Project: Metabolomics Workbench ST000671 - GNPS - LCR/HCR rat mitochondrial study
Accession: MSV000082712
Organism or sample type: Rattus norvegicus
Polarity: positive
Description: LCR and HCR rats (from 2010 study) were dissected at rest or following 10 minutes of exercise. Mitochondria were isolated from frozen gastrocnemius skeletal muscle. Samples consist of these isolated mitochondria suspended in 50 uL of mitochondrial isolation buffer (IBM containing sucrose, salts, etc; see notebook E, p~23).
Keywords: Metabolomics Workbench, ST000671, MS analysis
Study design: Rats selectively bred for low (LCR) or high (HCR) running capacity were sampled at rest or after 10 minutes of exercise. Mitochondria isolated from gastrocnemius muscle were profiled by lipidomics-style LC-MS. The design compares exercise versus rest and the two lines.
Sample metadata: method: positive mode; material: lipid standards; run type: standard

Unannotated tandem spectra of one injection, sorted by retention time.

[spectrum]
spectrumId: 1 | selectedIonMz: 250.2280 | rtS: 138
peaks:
m/z=100.1090 | int=79
m/z=124.0898 | int=44
m/z=124.1008 | int=44
m/z=166.1339 | int=153
m/z=208.1845 | int=570
m/z=250.2293 | int=1000

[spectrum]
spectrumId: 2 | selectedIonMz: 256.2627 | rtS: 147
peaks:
m/z=59.0562 | int=89
m/z=84.0863 | int=35
m/z=101.1128 | int=52
m/z=105.0288 | int=26
m/z=113.9476 | int=34
m/z=127.0927 | int=131
m/z=154.9794 | int=48
m/z=155.0102 | int=32
m/z=163.0764 | int=247
m/z=177.1121 | int=17
m/z=195.9153 | int=54
m/z=195.9540 | int=189
m/z=195.9904 | int=18
m/z=197.0985 | int=90
m/z=214.1526 | int=113
m/z=239.1485 | int=473
m/z=256.2621 | int=1000

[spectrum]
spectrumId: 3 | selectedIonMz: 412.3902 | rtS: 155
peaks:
m/z=100.1135 | int=1000

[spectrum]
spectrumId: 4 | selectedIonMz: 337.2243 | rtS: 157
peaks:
m/z=98.9791 | int=108
m/z=216.9448 | int=1000
m/z=279.0903 | int=544

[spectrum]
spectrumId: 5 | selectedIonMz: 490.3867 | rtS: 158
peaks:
m/z=100.1131 | int=1000
m/z=391.2859 | int=452
m/z=472.1046 | int=124

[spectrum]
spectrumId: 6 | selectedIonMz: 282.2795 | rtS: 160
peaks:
m/z=282.1446 | int=51
m/z=282.1766 | int=103
m/z=282.1991 | int=154
m/z=282.2252 | int=51
m/z=282.2489 | int=154
m/z=282.2808 | int=1000

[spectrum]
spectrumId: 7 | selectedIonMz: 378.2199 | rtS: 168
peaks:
m/z=100.1162 | int=27
m/z=182.0948 | int=108
m/z=255.9817 | int=32
m/z=256.9637 | int=150
m/z=257.9711 | int=220
m/z=279.0899 | int=56
m/z=317.9039 | int=24
m/z=317.9406 | int=71
m/z=378.2206 | int=1000

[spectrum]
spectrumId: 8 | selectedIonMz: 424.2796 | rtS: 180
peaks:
m/z=237.1457 | int=88
m/z=239.1497 | int=795
m/z=424.2768 | int=1000

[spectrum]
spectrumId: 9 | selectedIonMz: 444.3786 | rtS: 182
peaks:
m/z=59.0623 | int=124
m/z=217.9652 | int=12
m/z=309.2030 | int=25
m/z=310.2146 | int=89
m/z=315.1794 | int=17
m/z=444.3808 | int=1000

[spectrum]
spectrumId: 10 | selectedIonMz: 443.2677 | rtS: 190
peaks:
m/z=309.2130 | int=243
m/z=338.9992 | int=108
m/z=365.2427 | int=48
m/z=383.2451 | int=142
m/z=443.2647 | int=1000

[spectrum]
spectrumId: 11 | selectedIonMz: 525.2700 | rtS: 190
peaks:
m/z=391.2143 | int=44
m/z=465.2521 | int=1000

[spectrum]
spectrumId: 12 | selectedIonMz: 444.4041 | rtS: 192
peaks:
m/z=59.0579 | int=94
m/z=59.0645 | int=52
m/z=83.0909 | int=74
m/z=100.1123 | int=996
m/z=309.1984 | int=72
m/z=309.2232 | int=501
m/z=310.2097 | int=620
m/z=310.2265 | int=239
m/z=384.2501 | int=850
m/z=444.4089 | int=1000
